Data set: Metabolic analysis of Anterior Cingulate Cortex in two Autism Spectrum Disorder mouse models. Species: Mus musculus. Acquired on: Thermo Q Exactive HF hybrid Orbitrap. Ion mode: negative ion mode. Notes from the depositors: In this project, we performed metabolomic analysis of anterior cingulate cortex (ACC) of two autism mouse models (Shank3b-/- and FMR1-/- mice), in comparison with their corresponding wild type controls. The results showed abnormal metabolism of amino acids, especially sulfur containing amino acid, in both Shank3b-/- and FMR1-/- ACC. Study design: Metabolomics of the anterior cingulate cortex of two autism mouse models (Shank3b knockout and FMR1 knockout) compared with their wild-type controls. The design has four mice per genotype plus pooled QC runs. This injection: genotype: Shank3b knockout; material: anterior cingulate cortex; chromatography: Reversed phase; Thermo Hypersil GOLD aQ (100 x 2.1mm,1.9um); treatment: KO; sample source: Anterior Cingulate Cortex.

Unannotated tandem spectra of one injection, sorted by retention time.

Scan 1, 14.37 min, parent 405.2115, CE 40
80.966 | 250
198.157 | 245
225.853 | 231
270.892 | 233
275.300 | 292
302.270 | 460
302.310 | 407
323.189 | 419
391.200 | 509
405.211 | 999

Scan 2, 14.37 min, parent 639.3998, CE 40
101.007 | 65
121.901 | 81
136.909 | 69
302.291 | 154
363.149 | 266
395.175 | 999
639.399 | 287

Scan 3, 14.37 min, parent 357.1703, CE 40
180.075 | 839
231.207 | 850
246.331 | 999
247.597 | 869
282.426 | 964

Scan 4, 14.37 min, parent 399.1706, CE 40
154.948 | 999
172.958 | 78
381.161 | 32
399.171 | 103

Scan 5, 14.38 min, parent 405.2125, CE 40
72.007 | 167
72.080 | 188
302.305 | 300
322.975 | 239
323.190 | 348
335.174 | 250
370.152 | 200
391.198 | 294
405.214 | 999

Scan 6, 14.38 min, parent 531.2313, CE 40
58.015 | 437
118.078 | 408
119.054 | 497
133.140 | 380
298.070 | 418
302.264 | 447
302.300 | 999
402.176 | 428
434.270 | 470
492.383 | 434

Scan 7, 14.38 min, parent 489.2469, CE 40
131.014 | 999
194.784 | 256
230.866 | 285
302.299 | 813
304.162 | 297
357.225 | 303
445.241 | 443
489.249 | 971

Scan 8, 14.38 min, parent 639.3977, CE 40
56.984 | 91
168.964 | 85
302.294 | 166
326.775 | 91
363.149 | 377
389.019 | 110
395.176 | 999
423.831 | 89
471.272 | 98
639.394 | 341

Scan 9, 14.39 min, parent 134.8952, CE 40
99.926 | 65
120.977 | 11
134.895 | 999

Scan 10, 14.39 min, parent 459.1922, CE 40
154.948 | 999
172.959 | 66
214.916 | 126
270.923 | 77
302.304 | 80
399.170 | 310

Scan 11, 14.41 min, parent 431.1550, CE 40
59.014 | 235
116.929 | 999
142.925 | 623
160.936 | 917
196.000 | 82
253.218 | 180
302.301 | 108
343.140 | 262
387.148 | 139
431.157 | 363

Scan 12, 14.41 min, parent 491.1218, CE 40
89.930 | 146
97.870 | 160
101.138 | 186
142.925 | 202
173.999 | 148
216.832 | 142
277.919 | 196
302.301 | 504
321.927 | 309
491.123 | 999

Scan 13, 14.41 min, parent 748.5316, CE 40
78.959 | 483
167.072 | 395
172.943 | 300
216.077 | 270
302.296 | 999
327.233 | 906
688.267 | 300
748.524 | 630

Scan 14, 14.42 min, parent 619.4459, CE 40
59.014 | 639
152.996 | 431
202.962 | 483
297.243 | 999
364.093 | 457

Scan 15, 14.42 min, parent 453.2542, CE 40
53.052 | 83
59.014 | 999
115.921 | 123
119.012 | 90
129.915 | 91
186.150 | 89
302.285 | 179
359.333 | 118
393.235 | 184

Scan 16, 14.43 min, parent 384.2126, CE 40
57.048 | 38
59.014 | 999
60.017 | 140
60.910 | 37
61.018 | 39
194.219 | 38
302.297 | 64
324.193 | 103

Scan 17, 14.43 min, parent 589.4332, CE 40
87.869 | 68
253.218 | 999
255.995 | 80
512.751 | 81

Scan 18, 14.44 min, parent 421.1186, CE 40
99.926 | 92
183.013 | 114
233.912 | 165
234.919 | 128
236.863 | 119
237.870 | 223
251.923 | 293
261.943 | 116
339.201 | 370
421.118 | 999

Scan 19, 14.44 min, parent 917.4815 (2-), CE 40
126.056 | 59
142.051 | 46
150.057 | 23
290.089 | 269
291.092 | 25
302.283 | 33
917.482 | 999
1253.793 | 26
1544.889 | 171
1545.860 | 120

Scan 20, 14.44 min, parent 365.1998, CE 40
91.085 | 75
100.138 | 76
120.977 | 999
129.903 | 76
138.988 | 215
240.772 | 79
302.282 | 107
365.202 | 248

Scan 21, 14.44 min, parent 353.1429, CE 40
99.926 | 529
115.921 | 300
116.929 | 999
149.118 | 28
183.012 | 35
197.029 | 57
302.293 | 147
319.197 | 32
353.143 | 784

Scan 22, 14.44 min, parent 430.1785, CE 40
59.014 | 673
116.929 | 443
141.929 | 189
142.926 | 252
159.939 | 193
160.936 | 126
253.218 | 817
254.220 | 151
302.277 | 146
430.179 | 999

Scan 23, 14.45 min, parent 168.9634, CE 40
89.093 | 41
97.122 | 41
138.953 | 86
154.948 | 996
155.947 | 55
164.927 | 36
168.964 | 999

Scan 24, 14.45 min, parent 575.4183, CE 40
253.187 | 25
253.218 | 999

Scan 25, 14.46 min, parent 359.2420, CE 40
50.922 | 252
105.018 | 791
219.150 | 277
253.218 | 677
302.278 | 999
316.259 | 354
333.917 | 292

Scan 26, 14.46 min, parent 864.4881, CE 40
94.927 | 20
183.013 | 243
255.234 | 59
302.301 | 107
327.234 | 35
327.798 | 22
339.201 | 999
388.760 | 25
790.532 | 38

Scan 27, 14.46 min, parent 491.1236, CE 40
142.925 | 208
149.123 | 176
302.282 | 197
321.929 | 233
348.951 | 145
491.120 | 999

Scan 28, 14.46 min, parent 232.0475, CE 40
59.014 | 184
68.993 | 95
99.926 | 144
129.898 | 110
132.070 | 104
142.925 | 245
143.925 | 412
213.062 | 104
232.048 | 999

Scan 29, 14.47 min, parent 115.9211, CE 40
99.926 | 392
100.926 | 11
115.921 | 999

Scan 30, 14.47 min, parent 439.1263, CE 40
99.926 | 989
115.921 | 57
183.013 | 107
218.976 | 156
282.938 | 31
303.233 | 36
339.200 | 48
353.183 | 20
375.165 | 368
439.126 | 999

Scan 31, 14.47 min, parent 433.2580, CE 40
105.017 | 507
116.929 | 385
152.996 | 571
327.233 | 999

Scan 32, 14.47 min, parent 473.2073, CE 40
102.102 | 395
141.085 | 300
168.964 | 561
228.929 | 999
228.984 | 414
302.273 | 372
302.306 | 558
383.158 | 363
413.181 | 341
427.746 | 320

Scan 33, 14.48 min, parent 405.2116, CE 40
67.964 | 269
221.983 | 219
302.303 | 417
391.198 | 525
405.212 | 999

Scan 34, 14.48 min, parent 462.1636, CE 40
101.140 | 174
115.921 | 935
116.929 | 999
164.896 | 247
191.869 | 146
208.772 | 175
462.164 | 834

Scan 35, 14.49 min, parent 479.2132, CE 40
80.971 | 103
115.921 | 143
116.929 | 490
234.988 | 217
251.922 | 102
254.221 | 144
302.302 | 240
421.119 | 211
435.133 | 150
479.210 | 999

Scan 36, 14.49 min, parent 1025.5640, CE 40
73.078 | 373
76.872 | 341
78.960 | 500
101.918 | 288
169.928 | 348
224.113 | 333
500.280 | 999
524.278 | 814
545.971 | 350
728.488 | 340

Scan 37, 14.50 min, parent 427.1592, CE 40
99.926 | 926
100.934 | 53
115.921 | 999
116.929 | 440
168.964 | 105
182.979 | 178
395.175 | 41
409.148 | 38
423.130 | 58
427.155 | 241

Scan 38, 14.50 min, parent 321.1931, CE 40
74.991 | 45
76.970 | 481
94.981 | 82
134.994 | 42
150.989 | 95
152.969 | 35
287.152 | 65
303.182 | 436
305.162 | 68
321.193 | 999

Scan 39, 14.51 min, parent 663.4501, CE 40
55.018 | 67
59.014 | 100
120.899 | 64
149.132 | 81
283.244 | 457
302.287 | 331
327.234 | 999
328.125 | 79
404.689 | 78
408.779 | 77

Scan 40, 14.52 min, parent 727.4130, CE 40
154.948 | 999
172.958 | 59
283.244 | 52
284.849 | 34
302.298 | 98
327.233 | 125
381.159 | 43
399.170 | 481
412.501 | 24
492.228 | 28

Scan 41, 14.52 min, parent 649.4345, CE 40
59.014 | 73
229.197 | 51
283.244 | 398
302.296 | 23
327.234 | 999

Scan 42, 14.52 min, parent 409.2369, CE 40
59.014 | 589
78.959 | 60
105.017 | 30
152.996 | 142
229.197 | 73
283.244 | 509
302.298 | 66
303.232 | 94
327.234 | 999
409.236 | 365

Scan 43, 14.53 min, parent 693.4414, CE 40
120.977 | 351
138.988 | 75
229.196 | 36
283.245 | 201
284.253 | 34
302.277 | 91
302.319 | 50
327.234 | 470
328.234 | 33
365.201 | 999

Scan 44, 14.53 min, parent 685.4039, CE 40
116.882 | 91
266.036 | 104
302.283 | 269
363.148 | 253
365.045 | 88
365.128 | 127
381.160 | 999
423.117 | 103
441.128 | 131
625.379 | 536

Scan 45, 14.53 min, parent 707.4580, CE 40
63.060 | 150
134.993 | 864
283.244 | 469
292.204 | 186
302.295 | 664
327.232 | 944
379.218 | 999

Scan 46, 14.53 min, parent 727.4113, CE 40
101.138 | 46
154.948 | 999
172.958 | 88
276.726 | 43
283.242 | 58
327.233 | 110
380.343 | 47
399.171 | 388
444.767 | 44
558.893 | 46

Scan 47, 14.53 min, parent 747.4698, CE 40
59.014 | 206
175.860 | 112
283.242 | 279
302.296 | 393
320.119 | 112
327.233 | 999
328.233 | 142
405.224 | 107

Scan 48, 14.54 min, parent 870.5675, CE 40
78.959 | 269
168.044 | 47
224.070 | 105
283.244 | 290
302.284 | 103
303.234 | 680
327.233 | 723
528.311 | 999
528.403 | 41
552.310 | 135

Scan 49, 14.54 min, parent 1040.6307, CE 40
104.912 | 270
302.294 | 999
310.137 | 387
401.719 | 340
424.949 | 403
530.935 | 351
707.204 | 343

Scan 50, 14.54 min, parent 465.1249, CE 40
59.014 | 130
116.929 | 915
142.925 | 148
234.919 | 190
244.916 | 125
251.923 | 332
343.769 | 117
421.119 | 592
447.885 | 115
465.126 | 999

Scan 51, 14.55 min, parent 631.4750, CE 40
97.038 | 229
172.957 | 214
302.302 | 246
303.234 | 764
304.237 | 437
327.231 | 402
337.073 | 214
631.467 | 999

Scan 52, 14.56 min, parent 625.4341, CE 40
59.014 | 52
259.244 | 60
303.234 | 999
363.151 | 34
381.160 | 98

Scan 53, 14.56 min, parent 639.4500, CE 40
59.014 | 51
224.971 | 26
250.965 | 24
259.243 | 59
302.281 | 26
303.193 | 22
303.234 | 999
303.788 | 21
363.150 | 129
395.176 | 328

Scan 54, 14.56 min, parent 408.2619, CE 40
59.014 | 115
104.021 | 310
105.018 | 106
152.997 | 114
245.746 | 52
259.244 | 74
302.278 | 66
303.233 | 999
327.235 | 123
350.353 | 63

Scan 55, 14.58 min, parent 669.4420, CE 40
59.014 | 45
119.981 | 45
120.977 | 419
138.988 | 103
302.268 | 26
302.304 | 66
303.233 | 496
347.194 | 29
364.203 | 50
365.201 | 999

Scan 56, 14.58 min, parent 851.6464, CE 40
59.014 | 29
259.244 | 56
302.279 | 23
303.193 | 31
303.233 | 999
303.273 | 28
607.368 | 27

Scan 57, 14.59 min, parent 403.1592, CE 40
99.926 | 999
100.934 | 34
115.921 | 455
116.929 | 580
253.018 | 32
302.296 | 21
385.149 | 42
399.126 | 36
403.159 | 344

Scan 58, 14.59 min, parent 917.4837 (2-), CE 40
126.056 | 74
138.057 | 43
154.052 | 44
290.089 | 357
302.290 | 73
581.184 | 48
917.482 | 999
1544.874 | 190
1545.880 | 179
1546.862 | 72

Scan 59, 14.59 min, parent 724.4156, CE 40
59.014 | 171
259.243 | 58
296.963 | 46
303.234 | 628
304.238 | 364
479.195 | 110
480.199 | 213
497.804 | 54
522.035 | 53
724.416 | 999

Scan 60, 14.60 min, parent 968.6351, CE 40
69.084 | 13
149.131 | 15
259.245 | 19
302.289 | 36
303.233 | 203
304.235 | 16
571.181 | 16
891.979 | 16
968.634 | 999

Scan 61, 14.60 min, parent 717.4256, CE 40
154.948 | 205
168.964 | 999
172.956 | 25
186.974 | 97
303.234 | 285
363.146 | 30
381.159 | 51
413.186 | 553
542.149 | 26
647.215 | 30

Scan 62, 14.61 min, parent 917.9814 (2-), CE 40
126.056 | 48
142.052 | 46
154.052 | 51
290.089 | 308
291.092 | 32
302.280 | 38
917.982 | 999
1544.868 | 152
1545.872 | 121
1546.867 | 52

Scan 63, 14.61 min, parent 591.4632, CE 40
53.925 | 660
278.121 | 999
342.844 | 745
487.901 | 993

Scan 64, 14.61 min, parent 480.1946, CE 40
59.014 | 495
78.959 | 54
116.929 | 47
176.021 | 101
255.234 | 703
259.245 | 49
303.233 | 555
304.236 | 174
436.205 | 69
480.200 | 999

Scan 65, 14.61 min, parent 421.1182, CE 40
99.926 | 86
233.912 | 130
234.919 | 102
236.863 | 100
237.871 | 205
251.923 | 258
261.944 | 95
302.304 | 60
406.095 | 81
421.119 | 999

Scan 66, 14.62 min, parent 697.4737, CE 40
259.246 | 75
302.296 | 206
303.233 | 999
398.452 | 63
411.202 | 240

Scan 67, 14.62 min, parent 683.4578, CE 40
134.993 | 716
153.004 | 210
161.816 | 78
302.309 | 260
303.233 | 999
347.187 | 135
365.199 | 282
379.215 | 727
403.957 | 79
601.457 | 108

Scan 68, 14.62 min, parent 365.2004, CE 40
120.977 | 999
138.988 | 175
174.800 | 51
192.202 | 43
269.010 | 49
302.289 | 271
319.989 | 46
347.189 | 69
365.200 | 261

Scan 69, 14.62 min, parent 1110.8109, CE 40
78.959 | 47
259.245 | 60
281.249 | 214
303.193 | 26
303.233 | 999
303.274 | 32
506.326 | 35
792.557 | 497

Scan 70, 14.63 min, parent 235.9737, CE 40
59.014 | 999
60.017 | 21
191.984 | 70
208.951 | 30
235.974 | 41

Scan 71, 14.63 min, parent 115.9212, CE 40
99.926 | 390
100.926 | 12
115.921 | 999

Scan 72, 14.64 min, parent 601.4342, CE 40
279.234 | 999

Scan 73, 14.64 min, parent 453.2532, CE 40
54.938 | 68
59.014 | 999
149.010 | 80
215.000 | 62
245.072 | 67
256.237 | 178
302.288 | 228
393.233 | 180

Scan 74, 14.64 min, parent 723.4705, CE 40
78.959 | 174
121.039 | 98
302.288 | 462
303.235 | 707
304.236 | 290
479.195 | 999

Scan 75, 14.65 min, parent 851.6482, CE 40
92.973 | 97
189.172 | 120
303.233 | 999
352.356 | 102
431.190 | 113
607.374 | 323

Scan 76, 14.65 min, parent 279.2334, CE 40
279.135 | 6
279.162 | 5
279.234 | 999
279.310 | 10

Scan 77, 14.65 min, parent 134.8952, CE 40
99.926 | 61
117.919 | 8
120.977 | 18
134.895 | 999

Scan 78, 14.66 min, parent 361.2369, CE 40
59.014 | 169
279.199 | 39
279.234 | 999
279.271 | 25
302.289 | 38
342.800 | 23
361.240 | 219

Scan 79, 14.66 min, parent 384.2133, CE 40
59.014 | 999
60.017 | 105
61.018 | 84
78.967 | 29
104.021 | 45
279.235 | 43
302.270 | 35
302.305 | 33
306.183 | 32
324.193 | 84

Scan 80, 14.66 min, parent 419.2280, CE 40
83.099 | 84
175.022 | 101
235.876 | 140
405.214 | 999
419.228 | 860

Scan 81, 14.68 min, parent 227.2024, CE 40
172.971 | 43
227.202 | 999

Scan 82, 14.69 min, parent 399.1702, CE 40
154.948 | 999
172.959 | 67
381.161 | 33
383.141 | 22
399.170 | 105

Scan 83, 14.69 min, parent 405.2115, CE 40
129.922 | 101
173.203 | 119
199.921 | 123
294.746 | 117
303.184 | 149
323.190 | 390
391.197 | 479
405.215 | 999

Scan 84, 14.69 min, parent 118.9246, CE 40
99.926 | 19
101.925 | 67
101.931 | 12
102.931 | 13
106.951 | 9
118.925 | 999

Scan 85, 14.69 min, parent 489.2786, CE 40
68.002 | 34
267.080 | 39
283.111 | 999
302.289 | 163
417.109 | 38

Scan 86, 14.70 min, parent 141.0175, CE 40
59.014 | 999
59.554 | 144
89.680 | 156
130.903 | 141

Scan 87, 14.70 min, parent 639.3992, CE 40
78.959 | 49
363.149 | 335
379.144 | 63
381.159 | 25
395.176 | 999
395.235 | 46
579.198 | 25
586.656 | 24
623.365 | 27
639.399 | 331

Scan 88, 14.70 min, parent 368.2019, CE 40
80.971 | 341
89.105 | 322
91.962 | 344
96.042 | 347
223.870 | 387
302.292 | 999

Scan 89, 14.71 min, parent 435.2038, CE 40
78.959 | 480
152.996 | 999
176.045 | 65
255.232 | 142
405.123 | 104
410.135 | 83
419.133 | 82
435.203 | 766

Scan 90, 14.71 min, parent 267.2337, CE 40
66.808 | 10
267.234 | 999

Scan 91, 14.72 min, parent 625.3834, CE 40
210.957 | 61
302.299 | 26
303.234 | 54
363.150 | 307
365.129 | 80
381.160 | 999
609.347 | 24
625.383 | 209

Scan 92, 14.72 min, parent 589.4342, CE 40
78.041 | 75
171.920 | 83
267.235 | 999
550.798 | 101

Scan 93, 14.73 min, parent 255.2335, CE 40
255.148 | 6
255.234 | 999
255.285 | 5
255.299 | 14

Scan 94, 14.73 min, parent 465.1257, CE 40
59.014 | 151
99.926 | 153
116.929 | 999
142.925 | 143
236.864 | 93
237.870 | 147
251.923 | 299
302.279 | 168
421.120 | 532
465.126 | 948

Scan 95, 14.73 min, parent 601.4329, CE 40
75.035 | 144
96.961 | 174
271.179 | 170
279.234 | 999
302.305 | 459
434.793 | 160

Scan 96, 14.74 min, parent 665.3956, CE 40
64.023 | 280
69.063 | 280
118.984 | 306
207.766 | 310
302.285 | 999
329.250 | 466
408.023 | 347
414.695 | 306
454.179 | 355
665.394 | 659

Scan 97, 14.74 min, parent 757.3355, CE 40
101.097 | 150
109.921 | 158
114.908 | 193
115.921 | 999
130.945 | 362
194.803 | 134
227.198 | 167
302.295 | 382
309.281 | 372
400.916 | 168

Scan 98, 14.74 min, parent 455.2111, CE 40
59.014 | 999
92.874 | 138
154.894 | 121
212.127 | 129
395.232 | 248
437.202 | 209

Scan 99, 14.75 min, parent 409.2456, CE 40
59.014 | 201
78.959 | 658
96.970 | 63
115.921 | 55
152.996 | 999
171.006 | 29
255.234 | 30
302.306 | 45

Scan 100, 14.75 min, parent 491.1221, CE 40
68.942 | 299
78.959 | 475
142.926 | 292
152.996 | 999
157.132 | 305
209.174 | 306
290.164 | 276
302.302 | 469
409.238 | 329
491.121 | 807

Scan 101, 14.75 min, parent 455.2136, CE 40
59.014 | 881
195.040 | 210
301.066 | 214
302.283 | 999

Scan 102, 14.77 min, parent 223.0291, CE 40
74.991 | 236
89.003 | 96
149.010 | 127
154.849 | 51
223.029 | 999

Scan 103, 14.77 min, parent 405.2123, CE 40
75.926 | 180
99.926 | 249
116.929 | 426
255.234 | 196
302.290 | 999
314.154 | 180
391.191 | 274
405.216 | 259

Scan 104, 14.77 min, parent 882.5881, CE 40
78.959 | 505
97.968 | 482
281.249 | 522
302.289 | 608
340.295 | 465
381.161 | 966
382.163 | 782
576.362 | 528
626.385 | 999
646.278 | 485

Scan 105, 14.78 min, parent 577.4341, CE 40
255.234 | 999
302.303 | 23

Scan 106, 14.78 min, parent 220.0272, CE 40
88.006 | 36
89.002 | 82
117.929 | 46
143.925 | 78
175.096 | 26
202.019 | 24
220.027 | 999

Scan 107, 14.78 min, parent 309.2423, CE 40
97.886 | 25
255.234 | 999
283.080 | 26
291.021 | 31
295.226 | 131
302.289 | 81
309.242 | 129

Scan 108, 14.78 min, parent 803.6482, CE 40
255.234 | 999
255.280 | 23
302.300 | 24
547.403 | 54

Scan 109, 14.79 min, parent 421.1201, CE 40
52.938 | 124
52.979 | 123
104.039 | 140
236.864 | 214
237.870 | 169
251.924 | 457
269.868 | 142
421.116 | 999

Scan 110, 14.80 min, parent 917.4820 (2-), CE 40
126.056 | 95
142.051 | 54
154.052 | 60
255.233 | 66
290.089 | 303
302.298 | 74
917.481 | 999
1544.871 | 152
1545.875 | 102
1546.868 | 45

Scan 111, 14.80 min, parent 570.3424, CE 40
78.960 | 702
122.089 | 370
139.028 | 311
152.997 | 999
255.234 | 662
302.284 | 553
370.005 | 333
409.234 | 432
483.247 | 316

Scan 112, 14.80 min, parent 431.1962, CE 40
59.014 | 547
78.959 | 92
116.929 | 172
142.925 | 114
152.996 | 87
160.937 | 173
255.234 | 999
302.289 | 146
404.172 | 95
431.199 | 655

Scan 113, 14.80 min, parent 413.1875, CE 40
154.948 | 256
168.964 | 999
186.975 | 84
363.146 | 33
381.156 | 36
395.175 | 35
413.184 | 80

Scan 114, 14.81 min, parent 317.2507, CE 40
116.929 | 999
123.947 | 137
199.853 | 189
204.148 | 126
216.856 | 200
253.939 | 151
302.274 | 178
302.307 | 255
317.249 | 301

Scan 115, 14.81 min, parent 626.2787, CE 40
100.934 | 64
115.921 | 999
130.945 | 533
302.270 | 35
302.309 | 37
363.152 | 116
364.151 | 138
366.129 | 35
381.160 | 275
382.162 | 373

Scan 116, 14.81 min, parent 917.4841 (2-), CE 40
126.056 | 62
138.057 | 51
142.051 | 43
290.089 | 294
302.302 | 100
423.256 | 43
917.482 | 999
1544.858 | 155
1545.865 | 131
1546.861 | 53

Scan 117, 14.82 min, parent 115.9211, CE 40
99.926 | 399
100.926 | 10
115.921 | 999

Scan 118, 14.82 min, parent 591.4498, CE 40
255.234 | 999
